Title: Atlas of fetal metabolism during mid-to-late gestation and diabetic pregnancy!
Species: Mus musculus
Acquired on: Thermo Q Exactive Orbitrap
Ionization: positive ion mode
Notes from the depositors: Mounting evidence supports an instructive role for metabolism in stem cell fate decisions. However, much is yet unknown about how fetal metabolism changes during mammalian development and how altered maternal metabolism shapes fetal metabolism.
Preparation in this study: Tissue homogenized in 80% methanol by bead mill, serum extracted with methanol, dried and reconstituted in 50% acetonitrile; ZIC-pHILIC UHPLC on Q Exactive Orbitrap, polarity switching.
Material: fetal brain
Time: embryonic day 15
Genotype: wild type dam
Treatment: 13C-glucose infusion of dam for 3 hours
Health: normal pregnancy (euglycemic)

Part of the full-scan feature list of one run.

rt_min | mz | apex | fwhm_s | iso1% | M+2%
9.19 | 283.018 | 9.9e4 | 19 | 18 | -
9.19 | 212.180 | 7.9e4 | 25 | - | -
9.19 | 212.114 | 6.7e4 | 28 | - | -
9.19 | 227.222 | 3.8e4 | 41 | - | -
9.19 | 333.085 | 3.8e4 | 60 | - | -
9.19 | 202.974 | 3.4e4 | 19 | - | -
9.19 | 705.938 | 3.4e4 | 25 | - | -
9.19 | 358.874 | 3.3e4 | 22 | - | -
9.19 | 706.510 | 2.7e4 | 16 | - | -
9.19 | 309.014 | 2.6e4 | 16 | - | -
9.19 | 203.019 | 2.5e4 | 19 | - | -
9.19 | 290.170 | 2.3e4 | 13 | - | -
9.19 | 310.111 | 2.3e4 | 12 | - | -
9.19 | 285.120 | 2.2e4 | 25 | - | -
9.19 | 398.992 | 2.1e4 | 25 | - | -
9.19 | 267.056 | 2.0e4 | 16 | - | -
9.19 | 276.073 | 2.0e4 | 28 | - | -
9.19 | 287.032 | 2.0e4 | 13 | - | -
9.19 | 430.860 | 1.7e4 | 13 | - | -
9.19 | 338.901 | 1.7e4 | 19 | - | -
9.19 | 307.945 | 1.1e4 | 25 | - | -
9.24 | 273.036 | 1.3e5 | 19 | - | -
9.24 | 204.061 | 1.2e5 | 19 | - | -
9.24 | 313.028 | 5.8e4 | 16 | - | -
9.24 | 171.005 | 5.1e4 | 19 | - | -
9.24 | 282.099 | 4.6e4 | 28 | - | -
9.24 | 274.039 | 4.3e4 | 16 | - | -
9.24 | 219.005 | 4.2e4 | 16 | - | -
9.24 | 308.074 | 4.1e4 | 22 | - | -
9.24 | 247.103 | 3.8e4 | 19 | - | -
9.24 | 278.909 | 3.8e4 | 22 | - | -
9.24 | 237.015 | 3.7e4 | 16 | - | -
9.24 | 275.043 | 3.2e4 | 16 | - | -
9.24 | 706.367 | 3.0e4 | 37 | - | -
9.24 | 276.046 | 2.7e4 | 16 | - | -
9.24 | 188.031 | 2.3e4 | 12 | - | -
9.24 | 432.065 | 2.2e4 | 16 | - | -
9.24 | 219.097 | 2.1e4 | 16 | - | -
9.24 | 332.052 | 2.1e4 | 25 | - | -
9.24 | 244.117 | 2.0e4 | 145 | - | -
9.24 | 290.063 | 1.5e4 | 16 | - | -
9.24 | 171.099 | 1.4e4 | 63 | - | -
9.30 | 188.175 | 7.2e4 | 139 | - | -
9.30 | 308.073 | 4.4e4 | 25 | - | -
9.30 | 303.046 | 3.7e4 | 19 | - | -
9.30 | 347.166 | 3.3e4 | 15 | - | -
9.30 | 291.046 | 3.3e4 | 22 | - | -
9.30 | 240.924 | 3.2e4 | 25 | - | -
9.30 | 261.120 | 2.8e4 | 59 | - | -
9.30 | 321.057 | 2.6e4 | 19 | - | -
9.30 | 198.943 | 1.8e4 | 19 | - | -
9.34 | 231.010 | 1.5e5 | 19 | - | -
9.34 | 292.132 | 1.3e5 | 15 | - | -
9.34 | 293.135 | 8.7e4 | 15 | - | -
9.34 | 338.013 | 3.8e4 | 19 | - | -
9.34 | 294.139 | 3.2e4 | 12 | - | -
9.34 | 298.022 | 2.4e4 | 15 | - | -
9.34 | 246.133 | 2.3e4 | 154 | - | -
9.34 | 346.123 | 1.9e4 | 25 | - | -
9.34 | 193.988 | 1.8e4 | 31 | - | -
9.40 | 590.107 | 1.7e5 | 15 | 19 | -
9.40 | 226.055 | 1.7e5 | 25 | - | -
9.40 | 333.058 | 1.4e5 | 19 | - | -
9.40 | 316.032 | 9.9e4 | 19 | - | -
9.40 | 589.042 | 7.4e4 | 12 | 46 | -
9.40 | 665.036 | 4.8e4 | 15 | - | -
9.40 | 146.980 | 3.3e4 | 233 | - | -
9.40 | 246.984 | 3.2e4 | 22 | - | -
9.40 | 591.049 | 3.1e4 | 15 | - | -
9.40 | 502.985 | 2.9e4 | 19 | - | -
9.40 | 592.053 | 2.8e4 | 12 | - | -
9.40 | 595.062 | 2.4e4 | 12 | - | -
9.40 | 205.118 | 2.3e4 | 19 | - | -
9.40 | 428.078 | 2.3e4 | 15 | - | -
9.40 | 146.081 | 2.0e4 | 530 | - | -
9.40 | 243.136 | 1.9e4 | 54 | - | -
9.40 | 213.064 | 1.6e4 | 117 | - | -
9.40 | 161.128 | 1.3e4 | 28 | - | -
9.40 | 298.058 | 1.2e4 | 12 | - | -
9.45 | 427.093 | 8.1e4 | 16 | - | -
9.45 | 589.103 | 8.0e4 | 15 | - | -
9.45 | 567.060 | 2.4e4 | 12 | - | -
9.45 | 319.160 | 2.4e4 | 15 | - | -
9.45 | 366.095 | 2.4e4 | 16 | - | -
9.45 | 681.067 | 1.8e4 | 60 | - | -
9.45 | 145.133 | 1.7e4 | 22 | - | -
9.45 | 212.142 | 1.4e4 | 25 | - | -
9.45 | 309.164 | 1.4e4 | 15 | - | -
9.45 | 289.113 | 1.3e4 | 28 | - | -
9.50 | 212.011 | 2.0e5 | 60 | - | -
9.50 | 205.154 | 1.9e5 | 22 | 11 | -
9.50 | 97.028 | 2.0e4 | 19 | - | -
9.50 | 114.055 | 1.1e4 | 241 | - | -
9.55 | 212.105 | 1.4e5 | 57 | - | -
9.55 | 260.052 | 8.6e4 | 22 | - | -
9.55 | 327.595 | 7.8e4 | 16 | 22 | -
9.55 | 212.108 | 5.7e4 | 102 | - | -
9.55 | 212.137 | 5.5e4 | 19 | - | -
9.55 | 383.216 | 4.2e4 | 203 | - | -
9.55 | 386.045 | 3.7e4 | 25 | - | -
9.55 | 605.977 | 3.5e4 | 22 | - | -
9.55 | 235.117 | 3.5e4 | 596 | - | -
9.55 | 184.098 | 3.3e4 | 19 | - | -
9.55 | 318.176 | 3.1e4 | 16 | - | -
9.55 | 596.185 | 3.0e4 | 35 | - | -
9.55 | 725.923 | 2.9e4 | 29 | - | -
9.55 | 649.020 | 2.8e4 | 22 | - | -
9.55 | 684.254 | 2.4e4 | 25 | - | -
9.55 | 618.447 | 2.2e4 | 19 | - | -
9.55 | 538.082 | 2.2e4 | 16 | - | -
9.55 | 993.703 | 2.1e4 | 41 | - | -
9.55 | 596.310 | 1.8e4 | 25 | - | -
9.55 | 828.754 | 1.6e4 | 51 | - | -
9.55 | 933.978 | 1.5e4 | 13 | - | -
9.55 | 719.087 | 1.5e4 | 25 | - | -
9.55 | 290.071 | 1.1e4 | 19 | - | -
9.55 | 73.065 | 1.0e4 | 228 | - | -
9.61 | 212.126 | 1.9e5 | 13 | - | -
9.61 | 214.098 | 1.9e5 | 132 | - | -
9.61 | 139.017 | 1.7e5 | 45 | - | -
9.61 | 212.176 | 1.6e5 | 97 | - | -
9.61 | 709.789 | 1.6e5 | 32 | 21 | -
9.61 | 710.219 | 1.5e5 | 51 | - | -
9.61 | 621.191 | 1.5e5 | 48 | 77 | -
9.61 | 621.567 | 1.5e5 | 41 | - | -
9.61 | 178.053 | 1.4e5 | 16 | - | -
9.61 | 256.164 | 1.3e5 | 595 | - | -
9.61 | 710.362 | 1.2e5 | 35 | - | -
9.61 | 152.047 | 1.0e5 | 931 | - | -
9.61 | 546.997 | 9.4e4 | 22 | 24 | -
9.61 | 179.057 | 8.3e4 | 16 | - | -
9.61 | 627.946 | 8.1e4 | 25 | 30 | 18
9.61 | 212.016 | 6.1e4 | 19 | - | -
9.61 | 228.195 | 6.0e4 | 533 | - | -
9.61 | 621.818 | 5.6e4 | 41 | - | -
9.61 | 180.044 | 5.1e4 | 41 | - | -
9.61 | 426.990 | 4.7e4 | 29 | - | -
9.61 | 152.056 | 4.5e4 | 19 | - | -
9.61 | 586.974 | 4.4e4 | 25 | - | -
9.61 | 97.991 | 4.0e4 | 516 | - | -
9.61 | 180.060 | 3.7e4 | 13 | - | -
9.61 | 621.943 | 3.6e4 | 48 | - | -
9.61 | 513.018 | 3.5e4 | 22 | - | -
9.61 | 135.048 | 3.3e4 | 19 | - | -
9.61 | 750.067 | 3.2e4 | 22 | - | -
9.61 | 912.001 | 3.1e4 | 13 | - | -
9.61 | 425.044 | 3.0e4 | 19 | - | -
9.61 | 214.970 | 2.8e4 | 53 | - | -
9.61 | 423.181 | 2.6e4 | 97 | - | -
9.61 | 136.051 | 2.5e4 | 13 | - | -
9.61 | 993.504 | 2.4e4 | 35 | - | -
9.61 | 367.074 | 2.4e4 | 16 | - | -
9.61 | 993.303 | 2.4e4 | 38 | - | -
9.61 | 589.007 | 2.3e4 | 16 | - | -
9.61 | 681.209 | 2.2e4 | 29 | - | -
9.61 | 567.967 | 2.1e4 | 25 | - | -
9.61 | 468.004 | 2.1e4 | 13 | - | -
9.61 | 401.246 | 1.9e4 | 335 | - | -
9.61 | 427.051 | 1.8e4 | 13 | - | -
9.61 | 827.752 | 1.7e4 | 48 | - | -
9.61 | 258.662 | 1.4e4 | 25 | - | -
9.61 | 180.101 | 1.2e4 | 64 | - | -
9.61 | 235.168 | 1.2e4 | 71 | - | -
9.61 | 270.180 | 1.1e4 | 35 | - | -
9.66 | 212.086 | 1.5e5 | 130 | - | -
9.66 | 319.112 | 1.3e5 | 19 | - | -
9.66 | 225.015 | 1.1e5 | 19 | - | -
9.66 | 621.066 | 8.8e4 | 22 | 26 | -
9.66 | 709.646 | 7.1e4 | 48 | 47 | -
9.66 | 195.087 | 4.6e4 | 146 | - | -
9.66 | 827.920 | 4.5e4 | 32 | 141 | -
9.66 | 313.174 | 4.4e4 | 327 | - | -
9.66 | 284.082 | 3.4e4 | 19 | - | -
9.66 | 417.160 | 2.1e4 | 16 | - | -
9.66 | 595.934 | 1.9e4 | 41 | - | -
9.66 | 426.047 | 1.8e4 | 19 | - | -
9.66 | 280.113 | 1.7e4 | 13 | - | -
9.66 | 993.904 | 1.6e4 | 48 | - | -
9.66 | 244.029 | 1.5e4 | 13 | - | -
9.66 | 139.050 | 1.4e4 | 300 | - | -
9.66 | 643.924 | 1.4e4 | 16 | - | -
9.71 | 277.102 | 1.2e5 | 16 | - | -
9.71 | 710.505 | 7.7e4 | 29 | - | -
9.71 | 744.080 | 7.7e4 | 19 | 28 | -
9.71 | 828.421 | 3.7e4 | 54 | - | -
9.71 | 462.192 | 3.2e4 | 19 | - | -
9.71 | 281.072 | 3.2e4 | 16 | - | -
9.71 | 768.029 | 3.1e4 | 16 | - | -
9.71 | 145.097 | 2.7e4 | 35 | - | -
9.71 | 372.543 | 2.7e4 | 16 | - | -
9.71 | 484.275 | 2.4e4 | 22 | - | -
9.71 | 320.108 | 2.4e4 | 16 | - | -
9.71 | 596.059 | 1.9e4 | 57 | - | -
9.71 | 118.068 | 1.3e4 | 38 | - | -
9.71 | 224.128 | 1.2e4 | 105 | - | -
9.71 | 647.074 | 1.1e4 | 16 | - | -
9.77 | 290.145 | 7.6e4 | 22 | - | -
9.77 | 283.018 | 7.4e4 | 19 | - | -
9.77 | 529.985 | 6.7e4 | 32 | - | -
9.77 | 828.087 | 6.3e4 | 42 | - | -
9.77 | 221.149 | 4.6e4 | 32 | - | -
9.77 | 386.230 | 4.1e4 | 22 | - | -
9.77 | 257.148 | 4.0e4 | 177 | - | -
9.77 | 551.950 | 4.0e4 | 32 | - | -
9.77 | 262.138 | 3.7e4 | 22 | - | -
9.77 | 649.928 | 1.8e4 | 25 | - | -
9.77 | 175.082 | 1.6e4 | 16 | - | -
9.77 | 156.024 | 1.3e4 | 16 | - | -
9.77 | 118.100 | 1.1e4 | 25 | - | -
9.82 | 304.160 | 1.1e5 | 22 | - | -
9.82 | 265.055 | 6.2e4 | 29 | - | -
9.82 | 252.143 | 6.0e4 | 642 | - | -
9.82 | 245.077 | 1.9e4 | 19 | - | -
9.82 | 409.066 | 1.5e4 | 16 | - | -
9.82 | 240.924 | 1.3e4 | 19 | - | -
9.82 | 229.199 | 1.1e4 | 38 | - | -
9.82 | 157.028 | 1.1e4 | 25 | - | -
9.87 | 350.154 | 1.3e5 | 16 | - | -
9.87 | 516.184 | 1.3e5 | 16 | 24 | -
9.87 | 287.086 | 1.3e5 | 16 | - | -
9.87 | 488.162 | 1.1e5 | 16 | 17 | -
9.87 | 626.213 | 1.1e5 | 16 | - | -
9.87 | 276.154 | 1.0e5 | 26 | - | -
9.87 | 263.086 | 9.6e4 | 16 | - | -
9.87 | 133.124 | 8.7e4 | 26 | - | -
9.87 | 322.123 | 7.7e4 | 19 | - | -
9.87 | 424.154 | 7.1e4 | 16 | - | -
9.87 | 812.090 | 4.9e4 | 13 | - | -
9.87 | 547.163 | 4.5e4 | 16 | - | -
9.87 | 158.044 | 4.3e4 | 19 | - | -
9.87 | 269.076 | 2.9e4 | 16 | - | -
9.87 | 834.066 | 2.8e4 | 13 | - | -
9.87 | 655.168 | 2.3e4 | 13 | - | -
9.87 | 76.273 | 2.2e4 | 13 | - | -
9.87 | 217.081 | 1.5e4 | 63 | - | -
9.87 | 176.141 | 1.3e4 | 16 | - | -
9.87 | 284.196 | 1.2e4 | 35 | - | -
9.87 | 454.159 | 1.2e4 | 16 | - | -
9.92 | 647.142 | 1.0e5 | 16 | - | -
9.92 | 290.097 | 9.1e4 | 22 | 13 | -
9.92 | 305.083 | 7.0e4 | 16 | - | -
9.92 | 142.948 | 4.8e4 | 26 | - | -
9.92 | 446.115 | 4.4e4 | 16 | - | -
9.92 | 349.061 | 4.4e4 | 13 | - | -
9.92 | 612.178 | 4.0e4 | 16 | - | -
9.92 | 88.039 | 3.8e4 | 19 | - | -
9.92 | 447.037 | 3.3e4 | 13 | - | -
9.92 | 426.006 | 3.0e4 | 16 | - | -
9.92 | 187.000 | 2.9e4 | 26 | - | -
9.92 | 394.144 | 2.8e4 | 19 | - | -
9.92 | 241.081 | 2.0e4 | 13 | - | -
9.92 | 330.072 | 1.4e4 | 140 | - | -
9.92 | 460.165 | 1.4e4 | 13 | - | -
9.92 | 206.055 | 1.4e4 | 35 | - | -
9.92 | 368.093 | 1.4e4 | 13 | - | -
9.98 | 192.050 | 1.1e5 | 19 | - | -
9.98 | 340.079 | 3.6e4 | 16 | - | -
9.98 | 395.085 | 1.6e4 | 16 | - | -
9.98 | 217.179 | 1.1e4 | 57 | - | -
10.03 | 366.149 | 1.3e5 | 19 | 14 | -
10.03 | 74.097 | 4.6e4 | 29 | - | -
10.03 | 554.140 | 3.5e4 | 19 | - | -
10.03 | 231.037 | 3.4e4 | 16 | - | -
10.03 | 214.010 | 3.3e4 | 13 | - | -
10.09 | 194.117 | 1.1e5 | 420 | - | -
10.09 | 238.037 | 1.0e5 | 19 | - | -
10.09 | 291.081 | 6.1e4 | 16 | - | -
10.09 | 146.165 | 5.1e4 | 22 | - | -
10.09 | 147.112 | 5.0e4 | 22 | - | -
10.09 | 917.246 | 3.6e4 | 16 | - | -
10.09 | 313.063 | 2.1e4 | 16 | - | -
10.09 | 244.190 | 1.5e4 | 534 | - | -
10.09 | 84.081 | 1.2e4 | 137 | - | -
10.09 | 118.072 | 1.1e4 | 71 | - | -
10.14 | 669.077 | 1.3e5 | 19 | 49 | 52
10.14 | 250.050 | 1.1e5 | 29 | - | -
10.14 | 308.587 | 7.4e4 | 13 | - | -
10.14 | 919.232 | 6.3e4 | 13 | 75 | -
10.14 | 824.244 | 4.3e4 | 16 | 45 | -
10.14 | 484.115 | 4.1e4 | 16 | - | -
10.14 | 176.091 | 2.7e4 | 92 | - | -
10.14 | 968.221 | 2.6e4 | 13 | - | -
10.14 | 153.287 | 2.3e4 | 16 | - | -
10.14 | 754.174 | 2.2e4 | 16 | - | -
10.14 | 632.131 | 2.0e4 | 13 | - | -
10.14 | 284.052 | 1.9e4 | 22 | - | -
10.14 | 89.108 | 1.8e4 | 22 | - | -
10.14 | 979.710 | 1.7e4 | 16 | 87 | -
10.14 | 84.044 | 1.5e4 | 22 | - | -
10.14 | 326.056 | 1.4e4 | 16 | - | -
10.14 | 170.128 | 1.0e4 | 33 | - | -
10.19 | 309.164 | 1.5e5 | 22 | 12 | -
10.19 | 537.097 | 8.5e4 | 16 | 49 | -
10.19 | 590.087 | 7.9e4 | 19 | - | -
10.19 | 277.102 | 7.1e4 | 16 | 24 | -
10.19 | 651.111 | 5.7e4 | 22 | 31 | 31
10.19 | 399.143 | 5.6e4 | 29 | - | -
10.19 | 382.199 | 5.0e4 | 32 | 24 | -
10.19 | 930.221 | 4.2e4 | 13 | 95 | -
10.19 | 70.571 | 3.1e4 | 16 | - | -
10.19 | 212.054 | 2.8e4 | 33 | - | -
10.19 | 372.044 | 2.3e4 | 13 | - | -
10.19 | 439.209 | 1.5e4 | 25 | - | -
10.19 | 231.143 | 1.1e4 | 50 | - | -
10.19 | 184.008 | 1.1e4 | 19 | - | -
10.19 | 274.175 | 1.0e4 | 16 | - | -
10.19 | 354.284 | 9.4e3 | 62 | - | -
10.24 | 212.014 | 1.1e5 | 29 | - | -
10.24 | 188.115 | 5.4e4 | 16 | - | -
10.24 | 746.095 | 5.1e4 | 19 | 31 | -
10.24 | 355.017 | 5.0e4 | 19 | - | -
10.24 | 556.136 | 4.5e4 | 16 | 51 | -
10.24 | 657.121 | 3.8e4 | 26 | - | -
10.24 | 278.572 | 2.0e4 | 13 | - | -
10.24 | 203.074 | 1.7e4 | 16 | - | -
10.24 | 394.187 | 1.2e4 | 33 | - | -
10.24 | 203.228 | 1.2e4 | 20 | - | -
10.24 | 184.098 | 1.2e4 | 20 | - | -
10.30 | 273.147 | 1.4e5 | 23 | 11 | -
10.30 | 612.125 | 7.0e4 | 20 | - | -
10.30 | 301.151 | 5.5e4 | 20 | - | -
10.30 | 375.222 | 4.4e4 | 13 | - | -
10.30 | 204.147 | 3.1e4 | 27 | - | -
10.30 | 300.191 | 2.9e4 | 30 | - | -
10.30 | 316.160 | 2.5e4 | 64 | - | -
10.30 | 218.149 | 1.6e4 | 32 | - | -
10.30 | 749.077 | 1.5e4 | 23 | - | -
10.30 | 306.092 | 9.2e3 | 16 | - | -
10.35 | 711.124 | 2.0e5 | 13 | 26 | 17
10.35 | 104.079 | 1.6e5 | 27 | - | -
10.35 | 104.103 | 9.2e4 | 13 | - | -
10.35 | 733.105 | 8.3e4 | 16 | 30 | 17
10.35 | 249.071 | 5.0e4 | 20 | - | -
10.35 | 245.076 | 4.8e4 | 20 | - | -
10.35 | 285.068 | 1.8e4 | 13 | - | -
10.35 | 302.053 | 1.1e4 | 13 | - | -
10.35 | 317.153 | 8.3e3 | 54 | - | -
10.41 | 104.096 | 1.8e5 | 13 | 6 | -
10.41 | 104.111 | 1.2e5 | 24 | - | -
10.41 | 248.075 | 9.9e4 | 17 | - | -
10.41 | 104.112 | 5.3e4 | 24 | - | -
10.41 | 397.101 | 2.7e4 | 20 | - | -
10.41 | 202.997 | 9.8e3 | 14 | - | -
10.41 | 153.127 | 7.2e3 | 41 | - | -
10.47 | 104.119 | 1.9e5 | 24 | - | -
10.47 | 104.110 | 1.3e5 | 24 | - | -
10.47 | 104.134 | 9.6e4 | 17 | - | -
10.47 | 142.938 | 9.5e4 | 20 | - | -
10.47 | 104.115 | 4.8e4 | 17 | - | -
10.47 | 137.983 | 3.9e4 | 14 | - | -
10.47 | 106.111 | 3.7e4 | 24 | - | -
10.47 | 176.961 | 2.9e4 | 27 | - | -
10.47 | 104.102 | 2.8e4 | 27 | - | -
10.47 | 257.931 | 2.6e4 | 14 | - | -
10.47 | 262.887 | 2.5e4 | 14 | - | -
10.47 | 164.920 | 2.5e4 | 20 | - | -
10.47 | 198.943 | 2.0e4 | 20 | - | -
10.47 | 133.027 | 1.7e4 | 14 | - | -
10.47 | 244.023 | 1.6e4 | 17 | - | -
10.47 | 183.965 | 1.5e4 | 17 | - | -
10.47 | 529.984 | 1.5e4 | 41 | - | -
10.47 | 158.912 | 1.5e4 | 17 | - | -
10.47 | 260.000 | 1.4e4 | 17 | - | -
10.47 | 224.978 | 1.4e4 | 14 | - | -
10.47 | 290.071 | 1.1e4 | 24 | - | -
10.47 | 354.024 | 1.0e4 | 14 | - | -
10.47 | 193.988 | 9.9e3 | 17 | - | -
10.47 | 340.027 | 9.1e3 | 14 | - | -
10.47 | 240.956 | 8.5e3 | 14 | - | -
10.47 | 213.133 | 7.5e3 | 34 | - | -
10.47 | 122.060 | 6.6e3 | 17 | - | -
10.52 | 104.136 | 1.5e5 | 30 | - | -
10.52 | 104.118 | 1.4e5 | 20 | - | -
10.52 | 104.122 | 4.6e4 | 17 | - | -
10.52 | 104.114 | 4.4e4 | 24 | - | -
10.52 | 104.100 | 4.1e4 | 24 | - | -
10.52 | 250.037 | 3.3e4 | 62 | - | -
10.52 | 104.098 | 3.3e4 | 36 | - | -
10.52 | 338.029 | 1.4e4 | 17 | - | -
10.58 | 212.058 | 6.3e4 | 13 | - | -
10.58 | 117.102 | 5.5e4 | 24 | - | -
10.58 | 206.152 | 3.4e4 | 30 | - | -
10.58 | 104.092 | 3.3e4 | 30 | - | -
10.58 | 251.040 | 1.2e4 | 51 | - | -
10.58 | 264.053 | 9.5e3 | 27 | - | -
10.58 | 116.107 | 9.1e3 | 48 | - | -
10.64 | 547.970 | 9.9e4 | 24 | 28 | 14
10.64 | 506.956 | 8.6e4 | 28 | 17 | -
10.64 | 466.012 | 7.0e4 | 27 | 14 | -
10.64 | 523.970 | 6.6e4 | 27 | 25 | -
10.64 | 524.955 | 1.5e4 | 28 | - | -
10.64 | 447.040 | 1.4e4 | 24 | - | -
10.64 | 487.995 | 1.3e4 | 24 | - | -
10.64 | 604.918 | 1.2e4 | 20 | - | -
10.64 | 310.007 | 1.1e4 | 14 | - | -
10.64 | 133.060 | 1.1e4 | 61 | - | -
10.64 | 506.013 | 7.8e3 | 14 | - | -
10.69 | 484.974 | 1.3e5 | 20 | 15 | -
10.69 | 212.068 | 1.2e5 | 20 | - | -
10.69 | 265.111 | 5.0e4 | 41 | 18 | -
